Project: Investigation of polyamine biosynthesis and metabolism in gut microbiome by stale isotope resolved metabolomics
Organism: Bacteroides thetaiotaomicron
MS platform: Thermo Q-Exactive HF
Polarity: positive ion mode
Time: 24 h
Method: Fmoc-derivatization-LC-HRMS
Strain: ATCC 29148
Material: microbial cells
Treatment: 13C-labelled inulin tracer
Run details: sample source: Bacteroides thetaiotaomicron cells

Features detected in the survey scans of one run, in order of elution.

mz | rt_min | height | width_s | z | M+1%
381.1025 | 7.82 | 5.5e6 | 14 | - | -
386.0814 | 7.82 | 3.6e6 | 12 | 1 | 21
368.1967 | 7.82 | 3.6e6 | 10 | 1 | 23
593.2962 | 7.82 | 2.8e6 | 16 | 1 | 42
198.5511 | 7.82 | 2.2e6 | 19 | - | -
433.1734 | 7.82 | 2.1e6 | 7 | - | -
173.0921 | 7.82 | 1.5e6 | 10 | - | -
181.0553 | 7.82 | 1.2e6 | 9 | 2 | 31
434.2072 | 7.82 | 1.2e6 | 13 | - | -
208.5677 | 7.82 | 1.2e6 | 6 | 2 | 40
345.5920 | 7.82 | 1.1e6 | 10 | 3 | 53
409.0972 | 7.82 | 8.4e5 | 20 | - | -
336.0537 | 7.82 | 8.1e5 | 16 | - | -
155.0129 | 7.82 | 7.9e5 | 7 | - | -
186.5414 | 7.84 | 2.2e6 | 10 | 2 | 22
383.1600 | 7.85 | 6.8e6 | 10 | - | -
358.0865 | 7.85 | 4.0e6 | 17 | 1 | 18
78.0191 | 7.85 | 3.1e6 | 3 | - | -
525.2424 | 7.85 | 2.3e6 | 9 | - | -
417.1419 | 7.85 | 2.3e6 | 5 | - | -
375.1108 | 7.85 | 2.1e6 | 6 | - | -
382.1058 | 7.85 | 1.2e6 | 11 | - | -
352.0268 | 7.85 | 8.8e5 | 15 | - | -
393.0531 | 7.85 | 8.4e5 | 25 | - | -
390.1791 | 7.85 | 7.8e5 | 9 | - | -
619.1651 | 7.86 | 4.2e6 | 11 | 1 | 39
411.0862 | 7.86 | 3.7e6 | 10 | 1 | 22
465.6309 | 7.86 | 3.2e6 | 10 | 2 | 51
317.0808 | 7.86 | 2.5e6 | 13 | 2 | 48
514.1570 | 7.86 | 1.2e6 | 9 | 2 | 63
543.6615 | 7.86 | 1.2e6 | 6 | - | -
361.1524 | 7.86 | 1.0e6 | 7 | - | -
485.1546 | 7.86 | 8.1e5 | 8 | 2 | 69
318.3274 | 7.86 | 8.0e5 | 13 | - | -
916.2650 | 7.86 | 7.9e5 | 9 | 1 | 62
298.1073 | 7.87 | 3.8e6 | 10 | - | -
339.1705 | 7.87 | 3.7e6 | 12 | 1 | 26
320.0892 | 7.87 | 2.8e6 | 9 | - | -
315.1338 | 7.87 | 2.3e6 | 10 | 1 | 20
614.1810 | 7.87 | 9.9e5 | 8 | 2 | 74
177.5361 | 7.87 | 9.6e5 | 14 | - | -
494.6335 | 7.88 | 5.5e6 | 12 | - | -
159.0765 | 7.89 | 3.4e6 | 9 | - | -
440.2181 | 7.89 | 1.8e6 | 9 | 1 | 32
595.2074 | 7.89 | 1.6e6 | 10 | - | -
179.1011 | 7.89 | 9.9e5 | 7 | - | -
466.6337 | 7.89 | 8.5e5 | 6 | - | -
523.6364 | 7.90 | 6.5e6 | 12 | 2 | 68
304.8693 | 7.90 | 2.0e6 | 10 | - | -
88.0237 | 7.90 | 1.6e6 | 21 | - | -
209.5573 | 7.90 | 1.6e6 | 11 | - | -
711.3144 | 7.90 | 8.0e5 | 7 | - | -
580.2841 | 7.90 | 7.8e5 | 13 | - | -
120.0293 | 7.91 | 4.0e6 | 12 | - | -
76.0399 | 7.91 | 3.9e6 | 13 | - | -
730.1911 | 7.91 | 3.7e6 | 8 | 1 | 59
450.2286 | 7.91 | 3.2e6 | 14 | - | -
672.1861 | 7.91 | 2.6e6 | 6 | 1 | 48
569.6915 | 7.91 | 2.0e6 | 12 | 2 | 70
691.1590 | 7.91 | 1.9e6 | 10 | - | -
543.1600 | 7.91 | 1.4e6 | 8 | 1 | 27
199.1229 | 7.91 | 1.3e6 | 11 | - | -
401.1708 | 7.91 | 1.2e6 | 9 | - | -
974.2706 | 7.91 | 1.2e6 | 10 | - | -
212.1070 | 7.91 | 1.1e6 | 10 | - | -
522.6745 | 7.91 | 8.0e5 | 14 | - | -
273.0297 | 7.91 | 7.9e5 | 9 | - | -
143.0816 | 7.91 | 7.8e5 | 12 | - | -
711.2181 | 7.92 | 4.9e6 | 8 | - | -
394.0693 | 7.92 | 3.7e6 | 9 | - | -
495.1352 | 7.92 | 3.4e6 | 12 | 2 | 39
553.6421 | 7.92 | 3.0e6 | 10 | 2 | 48
179.0947 | 7.92 | 3.0e6 | 10 | - | -
749.1649 | 7.92 | 2.2e6 | 10 | 1 | 59
179.0735 | 7.92 | 1.6e6 | 10 | - | -
551.1756 | 7.92 | 1.1e6 | 8 | - | -
198.0762 | 7.92 | 1.0e6 | 8 | - | -
252.1496 | 7.92 | 7.8e5 | 8 | - | -
256.0967 | 7.93 | 2.6e6 | 10 | - | -
272.2947 | 7.94 | 3.6e6 | 7 | 1 | 20
598.6939 | 7.94 | 3.3e6 | 9 | 2 | 91
209.1286 | 7.94 | 2.9e6 | 9 | 1 | 16
672.6877 | 7.94 | 2.8e6 | 6 | 2 | 44
101.0237 | 7.94 | 1.9e6 | 9 | - | -
733.1889 | 7.94 | 1.5e6 | 8 | - | -
735.1767 | 7.94 | 1.4e6 | 10 | - | -
486.1789 | 7.94 | 1.4e6 | 9 | 1 | 40
546.1726 | 7.94 | 1.0e6 | 8 | - | -
291.0402 | 7.94 | 1.0e6 | 12 | - | -
708.3735 | 7.94 | 9.5e5 | 7 | - | -
773.1312 | 7.94 | 9.3e5 | 6 | - | -
705.3643 | 7.95 | 7.3e6 | 7 | 1 | 47
470.2050 | 7.95 | 6.4e6 | 12 | 1 | 33
118.0865 | 7.95 | 5.5e6 | 15 | - | -
134.0449 | 7.95 | 5.1e6 | 13 | - | -
226.1550 | 7.95 | 4.7e6 | 10 | - | -
459.2032 | 7.95 | 4.5e6 | 8 | - | -
398.2438 | 7.95 | 3.9e6 | 15 | 1 | 28
455.1025 | 7.95 | 2.4e6 | 14 | - | -
643.1835 | 7.95 | 2.0e6 | 11 | 2 | 94
712.2216 | 7.95 | 2.0e6 | 7 | - | -
730.3561 | 7.95 | 1.6e6 | 10 | 3 | 190
524.6393 | 7.95 | 1.6e6 | 11 | 2 | 35
522.1727 | 7.95 | 1.4e6 | 7 | - | -
470.0950 | 7.95 | 1.3e6 | 16 | - | -
175.1078 | 7.95 | 1.2e6 | 8 | - | -
395.0723 | 7.95 | 1.2e6 | 7 | - | -
401.0473 | 7.95 | 1.1e6 | 19 | - | -
515.6473 | 7.95 | 1.1e6 | 10 | - | -
544.6502 | 7.95 | 1.0e6 | 6 | 1 | 53
309.0507 | 7.95 | 9.9e5 | 5 | - | -
158.0944 | 7.95 | 9.5e5 | 9 | - | -
692.1622 | 7.95 | 9.4e5 | 10 | - | -
644.7487 | 7.95 | 8.8e5 | 8 | 2 | 88
304.8745 | 7.96 | 2.6e6 | 4 | - | -
579.2813 | 7.96 | 1.6e6 | 13 | - | -
559.2266 | 7.96 | 1.3e6 | 9 | - | -
194.0964 | 7.96 | 1.2e6 | 10 | - | -
171.9919 | 7.96 | 9.6e5 | 17 | - | -
222.0191 | 7.96 | 9.5e5 | 15 | - | -
473.1135 | 7.97 | 1.1e6 | 14 | - | -
204.0084 | 7.97 | 9.9e5 | 12 | - | -
975.2735 | 7.97 | 8.5e5 | 11 | - | -
734.1912 | 7.97 | 8.0e5 | 10 | - | -
651.1911 | 7.97 | 7.9e5 | 17 | - | -
98.0605 | 7.98 | 3.1e6 | 8 | - | -
179.7815 | 7.98 | 8.2e5 | 11 | - | -
114.0916 | 7.99 | 7.6e6 | 12 | - | -
558.2234 | 7.99 | 4.0e6 | 10 | - | -
353.2116 | 7.99 | 2.2e6 | 10 | - | -
357.1990 | 7.99 | 2.1e6 | 9 | - | -
133.1247 | 7.99 | 1.4e6 | 9 | - | -
88.2950 | 7.99 | 1.1e6 | 9 | - | -
540.6885 | 7.99 | 9.8e5 | 19 | - | -
180.0852 | 7.99 | 9.1e5 | 4 | - | -
551.6769 | 7.99 | 9.1e5 | 6 | - | -
351.2717 | 7.99 | 8.0e5 | 5 | - | -
600.2028 | 7.99 | 7.6e5 | 8 | - | -
530.6438 | 8.00 | 8.7e5 | 5 | - | -
728.3494 | 8.01 | 5.3e6 | 13 | 1 | 71
362.2975 | 8.01 | 3.3e6 | 15 | 2 | 47
206.5389 | 8.01 | 2.8e6 | 10 | - | -
353.1597 | 8.01 | 2.2e6 | 10 | - | -
713.2326 | 8.01 | 1.5e6 | 10 | - | -
344.6201 | 8.01 | 1.0e6 | 12 | 2 | 43
460.2058 | 8.01 | 9.8e5 | 11 | - | -
231.0289 | 8.01 | 9.8e5 | 16 | - | -
174.0763 | 8.01 | 7.9e5 | 10 | - | -
312.1229 | 8.02 | 6.2e6 | 14 | - | -
254.1497 | 8.02 | 5.7e6 | 9 | 1 | 14
458.1903 | 8.02 | 4.4e6 | 9 | - | -
469.0917 | 8.02 | 4.3e6 | 17 | - | -
180.1015 | 8.02 | 3.1e6 | 10 | - | -
565.2656 | 8.02 | 2.7e6 | 11 | - | -
527.0974 | 8.02 | 1.9e6 | 12 | - | -
677.1706 | 8.02 | 1.3e6 | 16 | - | -
570.6968 | 8.02 | 1.2e6 | 12 | 2 | 54
353.1524 | 8.02 | 8.4e5 | 7 | - | -
352.1544 | 8.02 | 7.6e5 | 12 | - | -
227.0243 | 8.03 | 2.4e6 | 18 | - | -
599.6994 | 8.03 | 1.8e6 | 10 | - | -
372.1024 | 8.03 | 8.0e5 | 7 | - | -
216.5834 | 8.04 | 2.0e6 | 12 | 2 | 31
205.0754 | 8.04 | 1.9e6 | 7 | - | -
217.0401 | 8.04 | 1.1e6 | 19 | - | -
413.1652 | 8.04 | 1.0e6 | 12 | - | -
213.0183 | 8.05 | 2.9e6 | 18 | - | -
264.1019 | 8.05 | 2.4e6 | 6 | 2 | 22
245.0349 | 8.05 | 1.4e6 | 18 | - | -
228.1707 | 8.05 | 1.3e6 | 12 | - | -
472.2208 | 8.05 | 1.3e6 | 14 | - | -
195.0078 | 8.05 | 1.0e6 | 15 | - | -
321.1234 | 8.05 | 9.6e5 | 5 | - | -
265.1098 | 8.06 | 1.7e6 | 6 | - | -
335.1389 | 8.06 | 1.5e6 | 10 | 1 | 26
190.0023 | 8.06 | 1.1e6 | 17 | - | -
299.3056 | 8.06 | 7.7e5 | 14 | - | -
110.0203 | 8.07 | 2.0e6 | 9 | - | -
218.0469 | 8.07 | 1.9e6 | 10 | 2 | 37
167.0128 | 8.07 | 1.3e6 | 11 | - | -
81.5212 | 8.07 | 1.2e6 | 2 | - | -
196.0520 | 8.07 | 1.0e6 | 5 | - | -
102.0342 | 8.08 | 4.9e6 | 5 | - | -
94.0455 | 8.08 | 1.8e6 | 7 | - | -
158.1540 | 8.09 | 6.1e6 | 13 | 1 | 11
98.5125 | 8.09 | 3.2e6 | 12 | - | -
120.0657 | 8.09 | 2.4e6 | 3 | - | -
373.2737 | 8.09 | 1.1e6 | 7 | - | -
709.3741 | 8.09 | 8.2e5 | 9 | 1 | 55
270.2790 | 8.10 | 5.3e6 | 16 | 1 | 28
482.2108 | 8.10 | 4.6e6 | 14 | - | -
412.3209 | 8.10 | 3.3e6 | 8 | - | -
272.2858 | 8.10 | 2.5e6 | 15 | - | -
198.0675 | 8.11 | 2.2e6 | 5 | - | -
654.4747 | 8.13 | 1.3e6 | 6 | - | -
413.3241 | 8.13 | 9.7e5 | 11 | - | -
189.0623 | 8.13 | 8.5e5 | 5 | - | -
179.0947 | 8.14 | 2.8e6 | 10 | - | -
656.4816 | 8.14 | 1.2e6 | 9 | 1 | 68
318.0918 | 8.15 | 1.8e6 | 5 | - | -
